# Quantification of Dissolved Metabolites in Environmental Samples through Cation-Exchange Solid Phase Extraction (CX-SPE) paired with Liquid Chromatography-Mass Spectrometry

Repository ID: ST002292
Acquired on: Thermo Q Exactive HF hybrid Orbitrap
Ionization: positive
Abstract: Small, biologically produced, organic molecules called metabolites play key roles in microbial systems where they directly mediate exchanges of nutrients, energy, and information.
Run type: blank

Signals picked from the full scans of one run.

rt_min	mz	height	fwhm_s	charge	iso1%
7.02	82.946	2.0e4	6	-	-
7.02	349.994	1.9e4	7	-	-
7.04	144.102	4.4e4	36	-	-
7.04	352.047	2.3e4	16	-	-
7.04	127.050	2.0e4	18	-	-
7.04	235.108	1.9e4	32	-	-
7.04	156.102	1.9e4	15	-	-
7.04	245.096	1.8e4	17	-	-
7.04	138.055	1.8e4	34	-	-
7.06	144.928	3.1e4	83	-	-
7.06	315.158	2.9e4	38	-	-
7.06	590.064	2.1e4	16	-	-
7.06	153.066	2.0e4	29	-	-
7.06	188.128	1.8e4	14	-	-
7.06	115.051	1.8e4	8	-	-
7.06	252.025	1.7e4	21	-	-
7.06	156.991	1.6e4	8	-	-
7.07	105.045	1.2e5	4	-	-
7.07	152.071	2.7e4	68	-	-
7.07	304.176	1.8e4	5	-	-
7.07	217.089	1.8e4	6	-	-
7.07	61.068	1.8e4	10	-	-
7.09	126.077	4.5e4	7	-	-
7.09	178.058	2.8e4	312	-	-
7.09	246.134	2.6e4	111	-	-
7.09	551.709	2.2e4	6	-	-
7.09	180.109	2.1e4	21	-	-
7.09	119.090	2.0e4	19	-	-
7.09	564.259	2.0e4	9	-	-
7.09	217.107	1.9e4	29	-	-
7.09	344.228	1.9e4	7	-	-
7.10	226.211	3.0e4	64	-	-
7.10	84.081	2.5e4	21	-	-
7.10	198.112	1.9e4	16	-	-
7.10	659.288	1.8e4	19	-	-
7.10	235.913	1.8e4	10	-	-
7.10	163.050	1.6e4	6	-	-
7.10	149.060	1.5e4	8	-	-
7.12	105.045	1.0e5	4	-	-
7.12	616.264	2.4e4	29	-	-
7.12	198.186	2.1e4	21	-	-
7.12	113.060	2.1e4	33	-	-
7.12	182.190	1.7e4	6	-	-
7.12	318.300	1.4e4	8	-	-
7.13	136.022	5.6e4	25	-	-
7.13	216.124	1.8e4	10	-	-
7.13	258.170	1.4e4	9	-	-
7.13	144.081	1.4e4	7	-	-
7.15	477.226	1.9e4	23	-	-
7.17	261.160	1.9e4	7	-	-
7.18	369.101	2.5e4	9	-	-
7.18	158.118	2.5e4	48	-	-
7.18	160.108	1.6e4	15	-	-
7.18	580.189	1.5e4	9	-	-
7.21	194.129	2.0e4	16	-	-
7.23	76.076	7.4e4	16	-	-
7.24	105.045	9.6e4	9	-	-
7.24	551.211	3.0e4	19	-	-
7.24	352.047	2.6e4	20	-	-
7.24	168.063	2.0e4	9	-	-
7.24	345.181	1.7e4	6	-	-
7.24	115.051	1.6e4	9	-	-
7.24	506.039	1.5e4	12	-	-
7.24	94.053	1.5e4	6	-	-
7.26	396.395	7.8e4	367	-	-
7.26	456.156	3.0e4	24	-	-
7.26	436.343	1.8e4	9	-	-
7.26	215.088	1.7e4	8	-	-
7.26	135.044	1.5e4	11	-	-
7.27	371.229	2.2e4	20	-	-
7.27	173.071	1.7e4	12	-	-
7.27	406.057	1.7e4	22	-	-
7.27	102.055	1.6e4	8	-	-
7.29	474.647	2.8e4	29	-	-
7.29	181.034	2.7e4	58	-	-
7.29	143.118	2.7e4	260	-	-
7.29	84.045	2.4e4	25	-	-
7.29	245.079	1.9e4	35	-	-
7.29	85.040	1.8e4	5	-	-
7.29	370.186	1.7e4	7	-	-
7.29	67.030	1.7e4	9	-	-
7.29	146.118	1.6e4	13	-	-
7.31	131.082	2.4e4	28	-	-
7.31	239.149	2.3e4	19	-	-
7.31	98.061	2.2e4	25	-	-
7.31	403.234	1.8e4	10	-	-
7.31	151.033	1.8e4	13	-	-
7.32	452.321	1.4e4	7	-	-
7.34	453.190	2.6e4	66	-	-
7.34	512.504	2.0e4	10	-	-
7.34	154.050	1.9e4	33	-	-
7.34	108.056	1.9e4	25	-	-
7.34	329.171	1.6e4	7	-	-
7.34	161.096	1.6e4	9	-	-
7.35	114.067	1.9e4	11	-	-
7.35	136.076	1.8e4	11	-	-
7.35	90.055	1.7e4	5	-	-
7.37	189.066	6.5e4	17	-	-
7.37	111.044	3.1e4	20	-	-
7.37	251.223	2.4e4	79	-	-
7.37	235.913	2.3e4	14	-	-
7.37	179.064	2.1e4	29	-	-
7.37	88.022	1.7e4	9	-	-
7.37	108.081	1.6e4	7	-	-
7.38	117.049	2.7e4	4	-	-
7.38	318.301	2.6e4	14	-	-
7.38	61.068	2.4e4	23	-	-
7.38	540.535	2.3e4	12	-	-
7.38	148.112	1.9e4	9	-	-
7.38	180.113	1.9e4	23	-	-
7.40	146.081	4.8e4	29	-	-
7.40	216.066	2.8e4	20	-	-
7.40	412.993	2.1e4	10	-	-
7.41	107.071	2.9e4	148	-	-
7.41	233.915	2.8e4	35	-	-
7.41	178.986	2.5e4	90	-	-
7.41	86.097	2.4e4	16	-	-
7.41	410.375	2.1e4	15	-	-
7.41	216.124	2.1e4	7	-	-
7.41	272.152	1.4e4	8	-	-
7.43	98.985	2.6e4	33	-	-
7.43	84.058	2.3e4	12	-	-
7.43	349.994	1.8e4	9	-	-
7.45	167.093	2.8e4	18	-	-
7.45	176.139	2.5e4	9	-	-
7.45	150.091	2.0e4	7	-	-
7.45	187.122	1.9e4	20	-	-
7.45	614.248	1.7e4	9	-	-
7.46	105.045	1.1e5	18	-	-
7.46	128.071	6.5e4	25	-	-
7.46	281.150	3.8e4	72	-	-
7.46	366.211	2.3e4	8	-	-
7.46	551.709	2.3e4	13	-	-
7.48	61.062	3.5e4	75	-	-
7.48	175.098	2.2e4	14	-	-
7.49	504.124	4.4e4	27	-	-
7.49	579.688	4.3e4	23	-	-
7.49	135.055	4.1e4	16	-	-
7.49	410.184	3.5e4	77	-	-
7.49	406.204	3.5e4	26	-	-
7.49	275.104	3.3e4	37	-	-
7.49	447.692	3.1e4	22	-	-
7.49	448.164	3.1e4	21	-	-
7.49	85.040	2.9e4	17	-	-
7.49	564.259	2.7e4	29	-	-
7.49	399.972	2.5e4	42	-	-
7.49	226.053	2.0e4	7	-	-
7.49	139.097	2.0e4	22	-	-
7.49	512.504	1.9e4	4	-	-
7.49	608.667	1.8e4	5	-	-
7.51	193.095	8.0e4	190	-	-
7.51	150.964	5.2e4	6	-	-
7.51	521.217	3.0e4	52	-	-
7.51	358.162	2.9e4	84	-	-
7.51	198.186	2.7e4	21	-	-
7.51	166.087	2.6e4	31	-	-
7.51	181.191	2.6e4	6	-	-
7.51	371.229	2.6e4	26	-	-
7.51	82.053	2.5e4	7	-	-
7.51	135.044	2.3e4	10	-	-
7.51	167.045	2.1e4	7	-	-
7.51	101.108	2.1e4	9	-	-
7.51	208.170	2.1e4	8	-	-
7.51	503.625	2.0e4	7	-	-
7.52	399.347	2.8e4	140	-	-
7.52	331.202	2.6e4	15	-	-
7.52	113.060	2.1e4	13	-	-
7.52	67.030	2.1e4	6	-	-
7.52	127.062	1.7e4	10	-	-
7.54	104.969	4.5e4	7	-	-
7.54	96.058	2.9e4	142	-	-
7.54	477.227	2.4e4	13	-	-
7.54	156.991	1.9e4	7	-	-
7.55	100.937	1.1e5	17	-	-
7.55	449.338	4.9e4	26	-	-
7.55	110.080	2.9e4	159	-	-
7.55	150.091	2.1e4	8	-	-
7.55	658.250	2.0e4	15	-	-
7.55	680.480	1.9e4	22	-	-
7.57	115.948	1.2e5	18	-	-
7.57	505.120	5.4e4	41	-	-
7.57	232.062	5.1e4	67	-	-
7.57	141.066	4.6e4	26	-	-
7.57	579.277	4.0e4	35	-	-
7.57	368.601	3.8e4	16	-	-
7.57	181.192	3.5e4	10	-	-
7.57	209.154	2.9e4	50	-	-
7.57	189.020	2.8e4	8	-	-
7.57	140.959	2.2e4	21	-	-
7.57	115.051	2.1e4	8	-	-
7.57	278.903	2.0e4	44	-	-
7.57	82.945	1.7e4	10	-	-
7.57	62.471	1.6e4	11	-	-
7.58	112.040	3.7e4	12	-	-
7.58	106.948	3.6e4	10	-	-
7.58	462.143	2.5e4	5	-	-
7.58	659.287	2.2e4	9	-	-
7.60	180.380	9.6e4	7	-	-
7.60	181.647	9.1e4	7	-	-
7.60	150.965	5.1e4	12	-	-
7.60	136.994	4.7e4	20	-	-
7.60	551.211	2.7e4	25	-	-
7.62	135.011	4.4e4	7	-	-
7.62	227.306	3.9e4	29	-	-
7.62	202.993	3.9e4	15	-	-
7.62	127.050	3.7e4	20	-	-
7.62	108.927	1.9e4	12	-	-
7.62	366.211	1.9e4	10	-	-
7.63	489.046	6.9e4	15	-	-
7.63	163.001	4.9e4	19	-	-
7.63	176.139	3.9e4	20	-	-
7.63	90.917	3.9e4	17	-	-
7.63	186.222	3.6e4	22	-	-
7.63	160.108	2.3e4	12	-	-
7.63	313.143	2.2e4	29	-	-
7.63	154.086	2.0e4	7	-	-
7.63	136.971	1.7e4	5	-	-
7.65	104.969	5.8e4	8	-	-
7.65	211.294	4.0e4	42	-	-
7.65	213.160	2.9e4	113	-	-
7.65	91.042	2.3e4	73	-	-
7.65	157.134	1.8e4	6	-	-
7.66	391.190	3.7e4	82	-	-
7.66	336.147	3.4e4	27	-	-
7.66	447.692	3.2e4	5	-	-
7.66	616.264	3.0e4	62	-	-
7.66	407.050	2.9e4	19	-	-
7.66	233.915	2.7e4	13	-	-
7.66	572.135	2.5e4	9	-	-
7.66	226.108	2.4e4	31	-	-
7.66	275.278	2.3e4	6	-	-
7.66	121.076	1.9e4	21	-	-
7.68	437.611	4.5e4	12	-	-
7.68	453.190	2.1e4	36	-	-
7.69	641.146	7.6e4	12	1	36
7.69	613.246	6.9e4	77	-	-
7.69	543.155	6.0e4	10	-	-
7.69	259.997	2.5e4	5	-	-
7.69	179.118	2.2e4	10	-	-
7.69	506.206	2.2e4	27	-	-
7.69	168.065	1.7e4	6	-	-
7.71	61.068	2.8e4	35	-	-
7.71	466.991	2.5e4	31	-	-
7.71	431.385	2.4e4	21	-	-
7.71	245.079	2.2e4	35	-	-
7.71	536.165	1.6e4	7	-	-
7.72	218.970	1.0e5	12	-	-
7.72	430.058	8.6e4	12	-	-
7.72	155.087	4.4e4	114	-	-
7.72	143.154	4.0e4	79	-	-
7.72	252.138	3.7e4	83	-	-
7.72	188.128	2.5e4	9	-	-
7.72	170.118	2.5e4	18	-	-
7.72	339.265	2.2e4	15	-	-
7.72	82.053	2.0e4	28	-	-
7.74	136.022	7.0e4	37	-	-
7.74	394.234	2.5e4	35	-	-
7.74	136.097	2.3e4	9	-	-
7.74	456.156	2.2e4	9	-	-
7.74	326.160	2.0e4	19	-	-
7.75	615.262	7.9e4	128	-	-
7.75	112.062	5.8e4	15	-	-
7.75	464.993	3.4e4	97	-	-
7.75	196.027	3.2e4	8	-	-
7.75	422.202	2.5e4	76	-	-
7.75	134.097	2.3e4	14	-	-
7.75	331.201	2.2e4	8	-	-
7.75	158.097	2.1e4	32	-	-
7.75	106.066	1.9e4	11	-	-
7.75	226.211	1.8e4	32	-	-
7.75	187.122	1.7e4	6	-	-
7.77	105.045	1.1e5	18	-	-
7.77	214.126	6.4e4	120	-	-
7.77	216.095	3.1e4	34	-	-
7.77	108.045	2.8e4	14	-	-
7.77	229.199	2.5e4	32	-	-
7.77	108.081	2.4e4	14	-	-
7.77	231.051	2.2e4	10	-	-
7.77	136.076	2.2e4	27	-	-
7.77	403.234	2.1e4	35	-	-
7.77	352.260	2.1e4	28	-	-
7.77	268.155	1.9e4	21	-	-
7.77	173.071	1.9e4	12	-	-
7.77	150.091	1.8e4	11	-	-
7.77	202.108	1.8e4	7	-	-
7.77	261.160	1.8e4	9	-	-
7.79	78.956	2.6e4	71	-	-
7.79	141.102	2.0e4	12	-	-
7.79	184.108	1.8e4	27	-	-
7.79	349.994	1.6e4	6	-	-
7.80	97.051	1.9e4	12	-	-
7.80	168.065	1.8e4	7	-	-
7.80	335.158	1.7e4	13	-	-
7.80	135.067	1.4e4	7	-	-
7.82	158.081	2.5e4	37	-	-
7.82	120.081	2.3e4	24	-	-
7.82	532.440	2.2e4	12	-	-
7.82	658.251	2.2e4	10	-	-
7.82	152.071	2.0e4	10	-	-
7.82	180.113	1.7e4	11	-	-
7.82	170.165	1.6e4	8	-	-
7.84	98.985	2.5e4	19	-	-
7.85	298.176	2.4e4	41	-	-
7.85	154.086	2.0e4	6	-	-
7.87	154.050	4.1e4	22	-	-
7.87	224.100	2.6e4	37	-	-
7.87	178.058	2.6e4	35	-	-
7.87	397.398	2.3e4	8	-	-
7.87	399.972	2.1e4	25	-	-
7.87	158.118	2.0e4	12	-	-
7.87	84.045	2.0e4	13	-	-
7.87	536.165	1.9e4	9	-	-
7.87	220.133	1.8e4	21	-	-
7.87	153.066	1.7e4	24	-	-
7.87	590.064	1.6e4	7	-	-
7.87	251.985	1.5e4	12	-	-
7.88	319.055	1.9e4	5	-	-
7.88	185.129	1.7e4	10	-	-
7.90	179.064	1.7e4	6	-	-
7.91	155.054	3.1e4	14	-	-
7.91	104.107	1.9e4	16	-	-
7.91	187.144	1.7e4	31	-	-
7.93	166.108	7.8e4	15	-	-
7.93	95.050	2.8e4	42	-	-
7.93	314.018	2.3e4	31	-	-
7.93	227.175	2.0e4	9	-	-
7.93	149.060	1.8e4	8	-	-
7.93	163.087	1.8e4	22	-	-
7.93	176.092	1.4e4	6	-	-
7.95	226.053	2.3e4	33	-	-
7.95	148.112	2.0e4	24	-	-
7.95	179.118	1.9e4	6	-	-
7.96	163.050	3.5e4	11	-	-
7.96	340.619	3.3e4	77	-	-
7.96	460.270	2.3e4	23	-	-
7.96	349.994	2.1e4	23	-	-
7.96	98.061	1.9e4	16	-	-
7.96	105.034	1.4e4	8	-	-
7.98	105.045	9.7e4	16	-	-
7.98	145.986	2.8e4	107	-	-
7.98	107.071	2.7e4	33	-	-
7.98	379.592	2.1e4	25	-	-
7.98	422.203	2.1e4	18	-	-
7.99	550.709	5.0e4	21	2	64
7.99	657.255	3.5e4	84	-	-
7.99	368.601	3.1e4	33	-	-
7.99	233.915	2.3e4	20	-	-
7.99	523.232	2.1e4	4	-	-
7.99	97.065	2.1e4	7	-	-
7.99	128.071	2.1e4	17	-	-
8.01	144.928	3.4e4	32	-	-
8.01	141.034	3.2e4	11	-	-
8.01	174.055	2.4e4	16	-	-
8.01	121.029	1.9e4	16	-	-
8.01	215.088	1.8e4	18	-	-
8.01	218.936	1.7e4	18	-	-
8.01	207.124	1.5e4	14	-	-
8.01	295.058	1.5e4	6	-	-
8.02	392.671	2.0e4	7	-	-
8.02	350.612	2.0e4	8	-	-
8.02	140.107	1.8e4	25	-	-
8.02	167.082	1.7e4	9	-	-
8.02	155.082	1.6e4	8	-	-
8.04	352.047	2.5e4	38	-	-
8.04	156.102	1.7e4	18	-	-
8.04	188.128	1.6e4	9	-	-
8.05	100.051	2.6e4	17	-	-
8.05	170.081	2.6e4	10	-	-
8.05	180.109	2.2e4	11	-	-
8.05	150.092	1.8e4	11	-	-
8.07	236.081	4.9e4	69	-	-
8.07	474.646	2.8e4	32	-	-
8.07	580.687	2.8e4	25	-	-
8.07	140.959	2.5e4	21	-	-
8.07	108.056	2.3e4	19	-	-
8.07	185.129	2.3e4	8	-	-
8.07	561.083	2.0e4	24	-	-
8.07	714.212	2.0e4	24	-	-
8.07	154.086	1.8e4	8	-	-
8.07	189.074	1.8e4	9	-	-
8.07	141.102	1.7e4	10	-	-
8.07	103.956	1.6e4	13	-	-
8.07	212.323	1.4e4	6	-	-
8.09	108.081	2.6e4	14	-	-
8.09	462.143	2.5e4	28	-	-
8.09	430.021	1.9e4	11	-	-
8.09	90.056	1.9e4	10	-	-
8.09	173.071	1.7e4	7	-	-
8.09	245.113	1.6e4	8	-	-
8.09	245.150	1.5e4	8	-	-
8.09	371.229	1.4e4	13	-	-
8.10	152.071	2.0e4	10	-	-
8.12	113.084	2.6e4	12	-	-
8.12	166.086	2.3e4	13	-	-
8.12	158.118	2.3e4	10	-	-
8.12	135.044	2.0e4	23	-	-
8.12	198.149	1.9e4	10	-	-
8.12	245.096	1.6e4	10	-	-
8.12	235.913	1.6e4	9	-	-
8.13	427.155	1.9e4	15	-	-
